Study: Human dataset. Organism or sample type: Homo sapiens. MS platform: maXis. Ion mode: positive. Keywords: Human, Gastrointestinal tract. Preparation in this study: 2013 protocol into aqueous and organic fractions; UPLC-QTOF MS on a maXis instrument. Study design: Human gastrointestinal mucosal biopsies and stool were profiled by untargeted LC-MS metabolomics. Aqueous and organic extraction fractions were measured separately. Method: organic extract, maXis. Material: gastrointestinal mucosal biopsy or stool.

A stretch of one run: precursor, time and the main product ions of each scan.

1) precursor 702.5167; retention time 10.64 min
95.0821 (9), 121.0977 (12), 184.0660 (60), 339.2780 (42), 364.2490 (10), 561.4934 (9), 563.5168 (9), 659.2615 (100), 660.2625 (39), 661.2724 (28)

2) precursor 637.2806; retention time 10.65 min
147.1098 (4), 213.0571 (2), 271.1961 (5), 295.0970 (2), 449.1313 (35), 450.1348 (7), 525.1626 (3), 581.2183 (14), 582.2225 (4), 637.2809 (100)

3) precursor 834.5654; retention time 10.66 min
146.9765 (19), 184.0655 (100), 185.0701 (12), 649.4935 (11), 651.5050 (32), 652.5075 (17), 653.5082 (9), 775.4914 (19), 776.5003 (18), 834.5654 (31)

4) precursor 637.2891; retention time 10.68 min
184.0695 (9), 239.0445 (7), 241.1806 (6), 313.1072 (6), 369.1749 (7), 449.1364 (35), 450.1397 (10), 581.2274 (11), 582.2289 (11), 637.2902 (100)

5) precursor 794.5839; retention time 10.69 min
146.9779 (5), 184.0684 (100), 185.0718 (11), 605.5386 (4), 606.5370 (9), 607.5450 (4), 613.5018 (4), 655.5490 (11), 656.5521 (4)

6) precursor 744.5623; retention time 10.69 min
146.9764 (4), 184.0683 (100), 185.0723 (4), 603.5206 (15), 604.5205 (5), 605.5297 (13), 606.5392 (3), 683.4825 (6), 744.5712 (4)

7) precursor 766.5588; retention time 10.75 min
109.0987 (15), 146.9774 (35), 184.0695 (100), 185.0752 (19), 341.2991 (23), 389.3011 (16), 627.5208 (26), 629.5335 (24), 708.4922 (12), 709.4997 (22)

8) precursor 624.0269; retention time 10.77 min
393.9653 (4), 455.9822 (3), 477.9849 (5), 540.0009 (13), 558.0093 (4), 622.0239 (100)

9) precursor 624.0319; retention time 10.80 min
331.9512 (3), 393.9698 (5), 455.9847 (4), 475.9913 (5), 477.9871 (7), 540.0042 (18), 558.0148 (6), 622.0276 (100)

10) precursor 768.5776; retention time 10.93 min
146.9822 (56), 184.0721 (100), 361.2697 (25), 563.5339 (23), 564.5419 (22), 627.5316 (33), 629.5495 (45), 630.5560 (21), 709.5132 (25), 768.5790 (34)

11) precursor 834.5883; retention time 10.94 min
146.9798 (53), 184.0710 (100), 282.2758 (6), 629.5401 (14), 651.5244 (37), 652.5276 (11), 775.5127 (27), 776.5176 (16), 777.5218 (9), 834.5866 (51)

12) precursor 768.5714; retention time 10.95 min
146.9794 (30), 184.0707 (100), 563.5320 (16), 627.5284 (15), 629.5408 (25), 630.5421 (24), 707.4895 (17), 709.5006 (26), 710.5063 (24), 768.5770 (31)

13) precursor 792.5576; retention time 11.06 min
184.0712 (100), 185.0742 (12), 265.2495 (9), 267.2643 (7), 339.2849 (7), 341.3010 (7), 352.2818 (13), 605.5438 (100), 606.5467 (50), 607.5500 (13)

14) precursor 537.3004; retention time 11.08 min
118.0854 (2), 151.1450 (2), 195.0629 (2), 265.2367 (2), 294.3224 (2), 339.2354 (3), 425.3922 (3), 518.3378 (3), 535.3095 (2), 537.2996 (100)

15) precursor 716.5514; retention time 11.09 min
124.9979 (7), 184.0694 (100), 252.2624 (13), 264.2636 (50), 265.2641 (16), 282.2709 (9), 339.2824 (10), 518.4844 (12), 536.4942 (8), 698.5535 (5)

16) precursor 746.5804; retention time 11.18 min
184.0703 (100), 185.0732 (6), 605.5399 (25), 606.5430 (12)

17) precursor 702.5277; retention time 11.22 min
172.0666 (7), 184.0688 (100), 265.2384 (8), 313.2659 (10), 314.2673 (7), 339.2823 (26), 561.5021 (8), 563.5331 (9), 564.5280 (16), 700.3506 (8)

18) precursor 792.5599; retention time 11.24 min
95.0848 (5), 109.0996 (7), 184.0707 (89), 185.0740 (9), 265.2484 (8), 341.2991 (6), 352.2809 (8), 605.5432 (100), 606.5458 (48), 607.5480 (14)

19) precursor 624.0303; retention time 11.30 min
393.9702 (3), 475.9917 (4), 477.9867 (5), 540.0039 (12), 558.0147 (5), 622.0285 (100)

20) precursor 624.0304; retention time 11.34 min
393.9700 (4), 455.9855 (3), 475.9916 (3), 477.9876 (5), 540.0042 (15), 558.0149 (5), 622.0284 (100)

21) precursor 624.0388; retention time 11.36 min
393.9725 (4), 455.9912 (3), 475.9975 (4), 477.9930 (5), 540.0094 (14), 558.0198 (5), 622.0347 (100)

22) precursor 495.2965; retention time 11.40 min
99.0805 (9), 135.1227 (9), 184.0701 (11), 193.0557 (11), 249.9892 (9), 273.8267 (8), 281.8413 (9), 297.9599 (9), 432.6990 (9), 495.2961 (100)

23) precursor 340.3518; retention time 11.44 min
111.0800 (10), 167.0746 (8), 177.1631 (9), 178.9907 (10), 210.1903 (8), 225.1654 (8), 227.1234 (8), 228.2301 (8), 243.2468 (8), 340.3519 (100)

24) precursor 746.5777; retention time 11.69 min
184.0727 (100), 185.0749 (5), 265.2515 (3), 605.5490 (35), 606.5520 (17), 607.5535 (4)

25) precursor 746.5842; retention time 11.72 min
184.0742 (100), 185.0768 (6), 605.5527 (32), 606.5551 (13), 607.5590 (3)

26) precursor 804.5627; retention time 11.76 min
146.9837 (11), 184.0751 (100), 185.0781 (10), 621.4941 (6), 625.5207 (5), 745.4877 (4), 804.5623 (5)

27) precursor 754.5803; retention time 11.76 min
146.9838 (4), 184.0750 (100), 203.1811 (7), 294.3163 (4), 361.2794 (18), 362.2832 (7), 363.2920 (17), 364.2938 (4), 392.2975 (12), 611.5453 (5)

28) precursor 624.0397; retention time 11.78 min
393.9745 (4), 477.9941 (4), 540.0118 (14), 558.0219 (4), 622.0367 (100)

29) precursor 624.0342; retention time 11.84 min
393.9705 (3), 455.9887 (3), 475.9940 (4), 477.9901 (6), 540.0076 (13), 558.0182 (5), 622.0320 (100), 624.0347 (3)

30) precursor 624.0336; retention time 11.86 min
393.9692 (3), 455.9856 (4), 477.9884 (6), 540.0049 (12), 558.0166 (4), 622.0292 (100)

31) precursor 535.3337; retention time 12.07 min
109.1137 (11), 150.1366 (12), 185.0718 (11), 198.9967 (10), 224.9202 (13), 278.2485 (10), 345.8889 (9), 488.3066 (10), 517.7863 (10), 535.3354 (100)

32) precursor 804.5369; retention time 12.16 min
146.9784 (33), 184.0695 (100), 185.0725 (7), 599.4879 (15), 621.4749 (43), 622.4766 (23), 623.4768 (9), 745.4633 (24), 746.4692 (12), 804.5359 (32)

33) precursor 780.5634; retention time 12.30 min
146.9834 (50), 184.0754 (100), 361.2791 (12), 389.3082 (12), 575.5099 (14), 597.4944 (35), 598.4972 (15), 721.4853 (26), 722.4923 (11), 780.5603 (30)

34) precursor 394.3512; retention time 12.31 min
134.0980 (17), 135.1009 (2), 172.9940 (1), 174.9909 (1), 176.9855 (1), 282.2209 (1), 322.2558 (2), 323.2635 (5), 324.2645 (1), 394.3516 (100)

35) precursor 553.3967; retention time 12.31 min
123.1294 (4), 263.2028 (7), 300.2876 (5), 312.1742 (6), 313.1853 (100), 314.1852 (24), 315.1935 (8), 339.0922 (4), 357.2089 (3), 553.3959 (46)

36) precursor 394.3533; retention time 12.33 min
106.0651 (1), 134.0985 (21), 135.0999 (2), 282.2269 (1), 322.2581 (4), 323.2653 (4), 323.3122 (1), 324.2639 (1), 394.3527 (100)

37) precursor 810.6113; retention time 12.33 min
146.9834 (41), 184.0763 (100), 185.0795 (8), 605.5583 (11), 627.5424 (20), 628.5449 (9), 751.5355 (17), 752.5394 (8), 808.5947 (6), 810.6110 (25)

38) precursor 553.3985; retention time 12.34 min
184.0793 (5), 264.2129 (5), 300.2924 (14), 312.1740 (6), 313.1855 (100), 314.1877 (27), 315.1809 (7), 538.5285 (6), 539.5302 (5), 553.3975 (44)

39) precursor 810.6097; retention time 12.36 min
146.9838 (44), 184.0757 (100), 185.0793 (6), 605.5582 (9), 627.5413 (19), 628.5451 (12), 751.5344 (17), 752.5391 (6), 808.5941 (6), 810.6098 (25)

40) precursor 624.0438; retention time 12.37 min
477.9969 (6), 540.0150 (11), 558.0244 (4), 622.0395 (100), 624.0439 (3)

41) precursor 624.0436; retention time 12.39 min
393.9769 (3), 477.9962 (6), 540.0139 (15), 558.0248 (4), 622.0398 (100)

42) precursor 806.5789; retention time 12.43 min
146.9833 (35), 184.0758 (100), 185.0795 (5), 605.5579 (7), 623.5099 (5), 627.5424 (10), 747.5051 (5), 748.5096 (4), 751.5381 (14), 806.5732 (10)

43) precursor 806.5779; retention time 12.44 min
146.9837 (49), 184.0756 (100), 185.0797 (6), 605.5594 (9), 623.5061 (10), 624.5182 (6), 627.5392 (13), 747.4993 (13), 751.5351 (15), 806.5743 (16)

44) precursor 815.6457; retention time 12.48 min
146.9823 (9), 184.0755 (100), 185.0792 (12), 208.0009 (11), 506.3661 (5), 606.5584 (5), 629.5540 (6), 631.5732 (7), 753.5415 (6), 812.6190 (8)

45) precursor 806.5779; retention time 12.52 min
146.9834 (81), 184.0752 (100), 605.5551 (21), 623.5072 (20), 624.5051 (14), 625.5290 (12), 627.5425 (20), 747.5009 (21), 751.5307 (24), 806.5760 (23)

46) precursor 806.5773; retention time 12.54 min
146.9833 (60), 184.0756 (100), 605.5561 (27), 623.5115 (24), 624.5109 (22), 625.5264 (20), 627.5378 (32), 747.5006 (22), 751.5342 (25), 806.5783 (30)

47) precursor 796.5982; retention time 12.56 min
146.9806 (14), 184.0758 (100), 184.1019 (8), 185.0777 (12), 459.2502 (6), 607.5728 (8), 653.5501 (7), 655.5720 (10), 657.5854 (8), 751.5317 (7)

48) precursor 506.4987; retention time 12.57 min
184.0762 (17), 250.2564 (100), 251.2575 (32), 256.0067 (15), 261.0982 (14), 265.2840 (14), 268.2637 (17), 363.3061 (16), 458.3048 (15), 488.4891 (18)

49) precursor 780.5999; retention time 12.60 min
91.0574 (4), 95.0869 (4), 146.9837 (8), 184.0759 (100), 361.2792 (16), 362.2844 (6), 389.3108 (12), 390.3132 (5), 420.3275 (6), 641.5973 (6)

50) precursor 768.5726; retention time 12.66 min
164.0110 (13), 175.1526 (13), 184.0773 (100), 267.2757 (17), 341.3123 (30), 605.5633 (16), 627.5518 (57), 628.5497 (27), 629.5485 (13), 629.5757 (19)

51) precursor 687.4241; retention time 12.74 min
134.0939 (11), 146.9805 (11), 161.1286 (10), 177.1125 (11), 184.0728 (9), 405.2093 (10), 684.4423 (9), 684.8985 (10), 685.4456 (14), 687.4244 (100)

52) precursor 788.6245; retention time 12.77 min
184.0752 (100), 185.0793 (11), 603.5457 (3), 605.5597 (21), 606.5624 (6), 788.6230 (6)

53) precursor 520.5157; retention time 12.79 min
252.2707 (16), 264.2710 (100), 265.2740 (14), 282.2834 (22), 283.2850 (3), 502.4917 (3)

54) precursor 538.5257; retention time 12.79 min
252.2711 (11), 264.2720 (100), 265.2749 (20), 282.2815 (17), 283.2849 (3)

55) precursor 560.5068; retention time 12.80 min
121.1063 (10), 131.0386 (6), 149.1355 (6), 337.7357 (7), 339.1692 (6), 364.2386 (6), 503.3088 (6), 505.3218 (6), 519.3185 (6), 560.5078 (100)

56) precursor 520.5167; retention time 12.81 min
252.2718 (15), 253.2758 (5), 264.2718 (100), 265.2753 (19), 282.2816 (16), 283.2851 (4), 520.5172 (3)

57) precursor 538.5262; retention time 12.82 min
252.2717 (13), 264.2725 (100), 265.2751 (18), 282.2824 (14)

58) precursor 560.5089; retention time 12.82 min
112.9915 (5), 114.0918 (5), 240.2342 (7), 255.1710 (5), 264.2749 (6), 265.1223 (5), 349.0587 (5), 366.9377 (6), 557.4753 (6), 560.5075 (100)

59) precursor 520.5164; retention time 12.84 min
236.2404 (6), 252.2717 (15), 253.2754 (3), 264.2717 (100), 265.2742 (18), 266.2758 (3), 282.2849 (11), 283.2847 (3)

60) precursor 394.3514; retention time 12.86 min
125.0032 (10), 134.0985 (36), 135.1203 (11), 184.0769 (43), 264.2737 (35), 265.2711 (11), 313.1689 (12), 323.2585 (12), 325.2647 (10), 394.3514 (100)

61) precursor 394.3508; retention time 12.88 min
125.0018 (10), 134.0957 (15), 135.1249 (11), 184.0773 (64), 236.2469 (12), 263.9907 (10), 264.2691 (20), 291.0027 (9), 322.2711 (10), 394.3521 (100)

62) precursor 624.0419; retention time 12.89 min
393.9758 (3), 477.9967 (5), 540.0137 (13), 558.0244 (4), 622.0397 (100)

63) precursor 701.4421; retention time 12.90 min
280.9991 (9), 494.7304 (10), 531.3516 (8), 565.0244 (8), 588.3032 (8), 589.3183 (9), 644.3681 (9), 645.3893 (11), 699.4850 (12), 701.4398 (100)

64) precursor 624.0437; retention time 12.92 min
393.9759 (4), 455.9948 (3), 476.0007 (5), 477.9963 (6), 540.0145 (16), 558.0258 (5), 622.0400 (100)

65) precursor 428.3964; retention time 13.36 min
132.1092 (5), 135.1238 (7), 156.9961 (5), 165.0929 (5), 166.1315 (5), 255.1795 (5), 272.0175 (5), 314.2631 (5), 412.3603 (7), 428.3978 (100)

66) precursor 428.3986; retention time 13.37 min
85.9320 (4), 154.0463 (3), 158.9674 (15), 201.1617 (3), 205.0598 (3), 245.1756 (4), 325.2067 (3), 385.0045 (4), 416.9125 (4), 428.3982 (100)

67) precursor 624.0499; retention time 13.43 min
393.9818 (4), 455.9967 (4), 476.0053 (3), 478.0006 (7), 540.0194 (13), 558.0317 (5), 622.0460 (100), 624.0508 (3)

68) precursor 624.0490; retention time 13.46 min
393.9786 (5), 455.9965 (3), 476.0042 (4), 478.0005 (5), 540.0188 (12), 558.0308 (3), 622.0458 (100)

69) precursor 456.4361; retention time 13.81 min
285.0843 (7), 288.1703 (12), 321.2563 (15), 327.2279 (7), 338.2102 (9), 341.3320 (8), 343.2319 (10), 343.2739 (9), 408.3647 (7), 456.4362 (100)

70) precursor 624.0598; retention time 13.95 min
393.9814 (6), 456.0028 (3), 476.0113 (7), 478.0068 (6), 540.0245 (15), 558.0367 (6), 622.0538 (100)

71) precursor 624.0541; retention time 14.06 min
311.9577 (3), 393.9851 (6), 415.9913 (4), 455.9988 (4), 476.0123 (4), 478.0057 (7), 479.0103 (3), 540.0253 (12), 558.0342 (6), 622.0519 (100)

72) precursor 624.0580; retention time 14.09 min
349.9797 (4), 393.9869 (7), 413.9941 (5), 415.9900 (5), 476.0111 (5), 478.0055 (7), 540.0254 (14), 541.0258 (3), 558.0341 (6), 622.0521 (100)

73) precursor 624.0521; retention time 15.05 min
393.9849 (8), 413.9855 (6), 416.0213 (5), 476.0092 (5), 478.0055 (12), 540.0220 (14), 541.0236 (5), 558.0276 (9), 622.0482 (100), 622.1243 (6)

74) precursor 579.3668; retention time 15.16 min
158.9804 (12), 174.0200 (13), 191.0309 (13), 251.1258 (15), 299.2014 (14), 327.2408 (15), 344.2369 (17), 464.2747 (12), 572.0359 (13), 579.3668 (100)

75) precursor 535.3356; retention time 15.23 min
199.0633 (12), 253.0571 (11), 258.1130 (11), 297.1074 (10), 301.2228 (11), 331.1852 (11), 354.9926 (11), 399.2898 (12), 533.3062 (12), 535.3386 (100)

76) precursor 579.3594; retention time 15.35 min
87.9839 (10), 255.0683 (11), 281.0878 (10), 355.2800 (9), 373.2423 (10), 522.2809 (9), 549.3945 (9), 577.1179 (9), 577.4044 (9), 579.3658 (100)

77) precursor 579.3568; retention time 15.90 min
114.0924 (8), 169.1302 (9), 210.1695 (10), 373.2312 (16), 414.1841 (9), 431.8240 (12), 443.2204 (8), 493.2436 (8), 577.3687 (11), 579.3541 (100)

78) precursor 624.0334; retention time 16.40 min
393.9687 (4), 475.9921 (3), 477.9881 (5), 540.0046 (13), 558.0150 (4), 622.0286 (100)

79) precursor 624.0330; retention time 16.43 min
393.9699 (3), 413.9761 (3), 475.9923 (3), 477.9880 (6), 540.0054 (13), 558.0146 (4), 622.0293 (100), 624.0326 (4)

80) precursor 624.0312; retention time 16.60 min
393.9681 (3), 475.9909 (3), 477.9864 (5), 540.0043 (11), 558.0147 (4), 622.0281 (100)

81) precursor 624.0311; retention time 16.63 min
477.9871 (4), 540.0035 (12), 558.0135 (4), 622.0284 (100)

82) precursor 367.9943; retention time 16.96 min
125.9910 (100), 170.9939 (72), 235.9295 (80), 243.9347 (79), 247.9282 (89), 267.8752 (72), 270.0855 (72), 270.1868 (76), 271.9344 (96), 277.0932 (92)
